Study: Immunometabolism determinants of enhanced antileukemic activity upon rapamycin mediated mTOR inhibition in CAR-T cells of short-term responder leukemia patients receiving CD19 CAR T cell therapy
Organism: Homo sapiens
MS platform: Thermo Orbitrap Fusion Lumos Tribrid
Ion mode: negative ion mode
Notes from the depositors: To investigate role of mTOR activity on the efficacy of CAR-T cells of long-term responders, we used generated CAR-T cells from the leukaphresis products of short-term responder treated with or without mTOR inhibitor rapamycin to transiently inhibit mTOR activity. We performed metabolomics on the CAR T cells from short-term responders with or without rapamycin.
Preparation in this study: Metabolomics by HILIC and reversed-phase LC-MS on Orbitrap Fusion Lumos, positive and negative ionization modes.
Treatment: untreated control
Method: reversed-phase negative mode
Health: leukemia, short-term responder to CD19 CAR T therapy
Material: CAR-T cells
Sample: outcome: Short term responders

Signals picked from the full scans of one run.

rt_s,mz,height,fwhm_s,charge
863,493.0493,2.1e5,41,-
863,631.0406,2.0e5,6,-
863,553.0495,1.8e5,4,-
863,617.0040,1.6e5,5,-
865,118.9266,3.2e5,5,-
865,605.0044,2.9e5,53,-
865,260.9161,1.9e5,30,-
865,340.9850,1.5e5,3,-
865,588.3310,4.4e5,6,-
865,353.2697,3.4e5,10,-
865,528.3090,1.7e5,5,-
866,802.5601,3.7e5,75,-
866,186.9988,1.6e5,5,-
866,146.9386,3.2e5,58,-
866,527.0523,1.7e5,7,-
867,452.2786,2.6e5,2,-
867,591.0084,2.3e5,10,-
867,669.0177,2.2e5,12,-
867,518.9890,2.0e5,8,-
867,146.9233,4.5e5,111,-
867,748.5690,3.3e5,81,-
867,827.5636,2.4e5,65,-
867,844.5696,2.3e5,54,-
867,832.5995,2.0e5,47,-
867,192.9894,1.7e5,8,-
868,341.2697,4.6e5,5,-
868,129.9363,3.1e5,62,-
868,675.0461,3.0e5,59,-
868,599.3207,3.0e5,48,-
868,375.0259,1.9e5,6,-
868,595.0013,1.8e5,4,-
868,495.0456,1.8e5,11,-
868,194.9883,1.7e5,10,-
868,258.9812,1.5e5,3,-
869,750.5413,1.8e5,34,-
869,241.1082,1.7e5,7,-
869,554.2887,3.2e5,3,-
869,311.2230,2.1e5,5,-
870,173.9262,3.5e5,59,-
871,373.1450,2.3e5,5,-
871,635.0148,1.6e5,10,-
871,448.9864,1.6e5,7,-
871,743.0332,1.8e5,8,-
871,328.9038,1.6e5,5,-
872,416.3384,3.3e5,3,-
872,745.5566,3.1e5,96,-
872,613.0304,2.1e5,10,-
872,389.0227,1.8e5,11,-
872,173.0031,1.6e5,8,-
872,806.5823,3.3e5,91,-
872,502.2941,2.7e5,5,-
872,565.0300,2.2e5,3,-
872,605.0249,2.1e5,12,-
872,593.0045,2.0e5,12,-
872,411.3120,1.9e5,9,-
872,266.1512,1.8e5,11,-
872,277.0095,1.6e5,11,-
873,625.0112,1.8e5,8,-
874,711.0271,2.7e5,24,-
874,333.1556,1.6e5,18,-
874,776.5454,3.6e5,73,-
874,186.9988,1.8e5,3,-
874,178.9933,1.4e5,5,-
875,329.1607,1.9e5,15,-
875,421.0297,1.8e5,6,-
875,212.9978,1.5e5,4,-
875,165.0409,5.0e5,5,-
875,503.0337,1.7e5,3,-
875,257.1395,1.5e5,5,-
876,854.5900,4.5e5,93,-
876,257.1030,1.6e5,6,-
876,826.5602,4.7e5,80,-
876,700.5289,2.7e5,62,-
876,550.9953,1.9e5,16,-
876,627.0284,1.9e5,16,-
876,271.1186,1.8e5,5,-
876,581.0438,1.7e5,4,-
876,403.1975,1.6e5,5,-
876,412.9869,1.5e5,6,-
876,395.0329,1.5e5,11,-
877,194.9243,2.6e5,89,-
877,669.0175,1.9e5,9,-
877,573.0371,1.9e5,6,-
878,369.3009,2.7e5,6,-
878,597.0555,2.1e5,5,-
878,743.0327,1.9e5,7,-
878,729.0530,1.9e5,6,-
878,465.0547,1.9e5,18,-
878,299.1500,1.9e5,5,-
878,388.9860,1.9e5,13,-
878,102.9336,1.7e5,17,-
878,609.0378,1.7e5,4,-
878,192.9288,6.4e5,124,-
878,221.0040,1.5e5,7,-
878,130.9925,1.5e5,4,-
878,525.0557,1.5e5,10,-
879,118.9268,3.4e5,15,-
879,575.0529,2.1e5,4,-
879,269.2121,1.8e5,5,-
879,423.0272,1.6e5,14,-
879,299.2593,4.9e5,7,-
879,541.0503,1.9e5,7,-
879,560.9980,1.9e5,22,-
879,258.9814,1.6e5,4,-
880,470.9890,1.4e5,4,-
880,381.3009,1.6e5,3,-
881,367.2853,5.6e5,7,-
881,257.1394,1.4e5,6,-
881,309.0161,1.4e5,4,-
882,223.0199,1.5e5,4,-
883,573.0371,1.9e5,12,-
883,311.2230,2.3e5,6,-
883,683.0323,2.1e5,13,-
883,575.0341,2.0e5,3,-
883,482.9894,1.6e5,20,-
884,725.0420,2.2e5,21,-
884,625.0500,2.1e5,6,-
884,241.1082,1.8e5,13,-
884,495.0459,1.7e5,11,-
884,553.0307,1.7e5,6,-
884,212.9978,1.6e5,6,-
884,355.2854,2.5e5,21,-
884,775.0387,1.6e5,4,-
885,315.2543,1.8e5,6,-
885,118.9266,3.7e5,7,-
885,637.0107,1.8e5,6,-
886,313.2387,4.1e5,7,-
886,297.2437,3.7e5,10,-
886,285.1260,2.4e5,21,-
886,306.9824,1.8e5,21,-
886,537.0377,1.4e5,3,-
886,639.0280,2.1e5,9,-
886,609.0379,1.9e5,4,-
886,581.0050,1.8e5,17,-
886,402.9840,1.5e5,9,-
886,715.0377,1.5e5,3,-
886,113.9889,1.3e5,4,-
887,744.5549,6.7e5,90,-
887,597.0553,2.0e5,9,-
887,475.0397,1.5e5,8,-
888,579.0080,1.8e5,19,-
888,257.1031,1.7e5,8,-
888,317.0230,1.4e5,10,-
888,609.0176,1.8e5,7,-
888,389.0230,1.6e5,6,-
889,743.0327,1.8e5,12,-
889,503.0339,1.5e5,8,-
889,395.0331,1.5e5,6,-
890,257.1758,2.1e5,2,-
890,443.0334,1.9e5,10,-
890,525.0369,1.8e5,11,-
890,599.0142,1.6e5,7,-
890,388.9861,1.5e5,2,-
890,253.0103,1.4e5,4,-
891,506.9893,1.7e5,6,-
891,575.0531,1.6e5,4,-
891,257.1030,1.6e5,4,-
892,421.0298,1.8e5,14,-
892,625.0498,1.7e5,3,-
893,277.0095,1.7e5,19,-
893,425.3276,4.0e5,10,-
893,541.0504,1.7e5,7,-
893,492.9927,1.7e5,9,-
894,118.9268,3.1e5,8,-
894,571.0404,1.9e5,7,-
894,381.3010,1.5e5,2,-
894,639.0285,2.0e5,12,-
894,221.0041,1.7e5,5,-
894,627.0284,1.6e5,7,-
895,403.1975,1.7e5,21,-
895,465.0548,1.6e5,12,-
895,855.5940,2.2e5,58,-
895,605.0050,1.9e5,12,-
895,258.9814,1.8e5,8,-
896,725.0416,1.7e5,4,-
896,233.0042,1.6e5,18,-
896,223.0284,6.1e5,9,-
896,239.0597,3.9e5,9,-
896,297.0473,2.4e5,3,-
896,556.3044,2.1e5,3,-
896,317.1607,2.0e5,50,-
896,575.0346,1.7e5,4,-
896,383.2802,1.6e5,4,-
897,550.9952,1.8e5,6,-
897,266.1511,1.8e5,17,-
897,609.0381,1.6e5,3,-
897,373.1867,1.5e5,7,-
897,595.0408,1.5e5,4,-
897,427.0400,1.4e5,4,-
898,118.9267,3.3e5,5,-
898,341.2697,1.6e5,3,-
899,451.3433,1.6e5,4,-
899,551.0148,1.5e5,7,-
899,443.0335,1.9e5,11,-
899,242.1762,1.7e5,5,-
899,171.0074,1.5e5,10,-
899,589.0118,1.5e5,6,-
900,200.9980,1.9e5,7,-
900,243.1238,1.8e5,5,-
900,164.9969,1.6e5,19,-
900,397.3324,4.2e5,7,-
901,753.5629,2.4e5,41,-
901,599.0145,2.0e5,19,-
901,575.0531,1.9e5,5,-
901,560.9983,1.8e5,15,-
901,329.1607,1.8e5,27,-
901,545.0432,1.7e5,7,-
901,515.0335,1.5e5,6,-
901,367.1976,2.9e5,53,-
901,470.9890,1.7e5,10,-
901,269.2121,1.5e5,3,-
902,118.9267,3.3e5,3,-
902,711.0269,2.2e5,19,-
902,609.0177,2.1e5,7,-
902,345.1555,2.0e5,35,-
902,395.0332,2.0e5,9,-
902,241.1082,1.9e5,26,-
902,402.9840,1.9e5,13,-
902,155.0714,1.8e5,17,-
902,707.0510,1.7e5,7,-
902,127.0012,1.7e5,10,-
902,411.0462,1.6e5,7,-
902,299.1500,1.5e5,5,-
903,388.9863,1.8e5,9,-
903,413.3276,5.4e5,6,-
904,118.9265,3.5e5,4,-
904,559.0020,1.7e5,9,-
904,492.9928,2.0e5,4,-
904,603.0086,1.9e5,9,-
905,593.0051,1.9e5,5,-
906,768.5546,2.3e5,48,-
906,243.0060,1.9e5,12,-
906,373.1866,1.6e5,6,-
906,395.3166,3.4e5,11,-
906,850.5598,2.1e5,29,-
906,613.0116,1.8e5,4,-
906,297.0168,1.7e5,12,-
907,271.2277,6.2e5,4,-
907,495.4419,4.9e5,12,1
907,752.5596,4.4e5,57,-
907,725.0421,2.1e5,9,-
907,261.0157,1.6e5,5,-
907,199.0976,1.5e5,7,-
908,609.0381,2.0e5,11,-
908,414.9839,1.6e5,6,-
909,383.3166,4.5e5,6,-
909,345.1554,1.9e5,4,-
909,208.9843,1.7e5,3,-
909,224.9982,1.5e5,4,-
910,575.0344,1.8e5,4,-
910,317.0231,1.6e5,10,-
911,521.0434,2.0e5,5,-
911,165.0193,2.0e5,35,-
911,200.9980,1.9e5,4,-
911,733.0291,1.8e5,7,-
911,421.0298,1.7e5,12,-
911,621.0377,1.7e5,4,-
911,239.0597,6.4e5,5,-
911,545.0432,1.8e5,7,-
912,297.1531,1.7e5,6,-
912,297.2437,1.8e5,4,-
912,154.9926,1.6e5,12,-
913,149.0096,2.3e5,8,-
913,581.0052,2.0e5,14,-
913,503.0340,1.6e5,6,-
914,165.0409,5.3e5,9,-
914,333.1557,2.0e5,25,-
914,313.0787,2.0e5,3,-
915,572.9981,2.1e5,33,-
915,729.1782,3.8e5,7,1
915,697.0472,2.1e5,26,-
915,299.1500,2.1e5,6,-
915,559.0022,1.9e5,9,-
915,340.2033,1.9e5,4,-
915,669.0175,1.9e5,10,-
916,675.0456,2.6e5,44,-
916,355.2854,2.3e5,3,-
916,679.0561,1.9e5,7,-
916,306.9824,1.7e5,6,-
917,655.4222,4.7e5,3,-
917,518.9893,2.1e5,11,-
917,297.2436,2.0e5,4,-
917,330.9824,1.7e5,6,-
918,262.9760,4.2e5,38,-
918,353.3062,2.1e5,3,-
919,243.1602,2.5e5,71,-
919,275.0123,1.9e5,3,-
919,681.2964,7.5e5,4,1
919,166.9935,2.9e5,163,-
919,609.0174,1.8e5,7,-
920,409.3326,6.3e5,6,-
920,603.0088,2.1e5,8,-
920,503.0340,1.9e5,4,-
920,259.1186,3.3e5,198,-
920,607.0218,2.6e5,23,-
920,571.0407,2.4e5,20,-
920,541.0505,2.3e5,18,-
920,427.0402,2.0e5,15,-
921,242.9867,5.1e5,91,-
921,633.0360,4.0e5,110,-
921,591.0276,3.0e5,34,-
921,526.9961,2.4e5,14,-
921,525.0556,2.2e5,7,-
921,482.9896,2.1e5,9,-
921,224.9979,2.1e5,15,-
921,631.0212,2.0e5,4,-
921,208.9843,1.8e5,5,-
921,329.1606,1.9e5,4,-
921,729.0525,1.7e5,6,-
922,187.0976,2.1e5,63,-
922,397.3324,2.9e5,13,-
922,470.9890,1.9e5,17,-
923,545.0433,2.8e5,32,-
923,679.0564,2.4e5,9,-
923,635.0147,2.3e5,5,-
923,326.1877,2.3e5,15,-
923,528.9926,1.9e5,7,-
923,241.1081,1.9e5,10,-
923,341.0225,2.0e5,10,-
923,639.0287,1.9e5,4,-
923,562.9952,1.9e5,5,-
924,271.1186,1.9e5,15,-
925,171.0663,2.3e5,71,-
925,575.0532,2.3e5,26,-
925,313.0787,2.0e5,7,-
926,223.0284,6.9e5,13,-
926,484.9863,1.8e5,3,-
927,557.0054,2.8e5,28,-
927,375.0263,2.7e5,68,-
927,625.0496,2.4e5,6,-
927,531.0468,1.9e5,21,-
928,794.5700,3.2e5,42,-
928,538.9961,3.2e5,20,-
928,540.9925,2.4e5,21,-
928,515.0335,2.0e5,13,-
928,294.1826,4.9e5,54,-
928,369.1931,2.8e5,58,-
928,216.8537,2.6e5,112,-
928,423.0273,2.3e5,21,-
928,599.0145,2.2e5,18,-
928,427.0401,2.2e5,3,-
928,603.0091,2.1e5,6,-
928,503.0341,1.9e5,3,-
928,878.2161,1.9e5,3,-
929,343.1401,2.1e5,7,-
929,597.0552,2.7e5,46,-
930,309.0162,2.3e5,7,-
930,208.9844,2.3e5,9,-
930,625.0120,2.3e5,8,-
930,155.0714,2.0e5,8,-
930,345.1555,1.8e5,7,-
930,171.0074,2.6e5,66,-
930,271.2278,2.1e5,3,-
930,378.9832,2.0e5,6,-
930,581.0447,2.0e5,5,-
931,467.3743,3.6e5,10,-
931,523.0400,2.5e5,39,-
931,261.0159,2.0e5,9,-
931,275.0125,1.9e5,4,-
931,494.9900,1.8e5,7,-
932,132.9915,2.6e5,80,-
932,381.0354,2.1e5,5,-
935,204.9894,3.0e5,60,-
935,433.0300,2.5e5,16,-
935,521.0435,2.3e5,31,-
935,341.0224,2.2e5,8,-
935,639.0288,2.0e5,4,-
936,116.9957,2.2e5,8,-
936,343.1400,1.9e5,4,-
936,729.0176,2.3e5,3,-
936,257.1030,2.2e5,12,-
936,528.9928,2.1e5,9,-
937,615.0456,3.6e5,82,-
937,599.0350,3.0e5,50,-
937,647.0511,2.8e5,59,-
937,645.0190,2.7e5,10,-
937,525.0558,2.5e5,9,-
937,553.0313,2.4e5,28,-
937,747.0437,2.4e5,13,-
937,388.9862,2.4e5,33,-
937,224.9982,2.1e5,6,-
937,406.0203,2.1e5,10,-
937,551.0151,3.0e5,32,-
938,475.0401,2.0e5,6,-
939,507.4781,6.0e5,9,-
939,533.0244,2.7e5,15,-
939,117.9191,2.5e5,20,-
939,130.9290,2.4e5,23,-
939,243.1601,2.3e5,8,-
939,271.1186,2.0e5,3,-
939,426.9838,1.9e5,6,-
940,159.0663,6.2e5,160,-
940,132.8679,4.8e5,11,-
940,215.0924,4.4e5,102,-
940,118.9269,4.2e5,56,-
940,273.1342,3.7e5,121,-
940,134.8653,3.1e5,43,-
940,165.0193,2.9e5,50,-
940,171.0663,2.6e5,8,-
940,266.1512,2.5e5,41,-
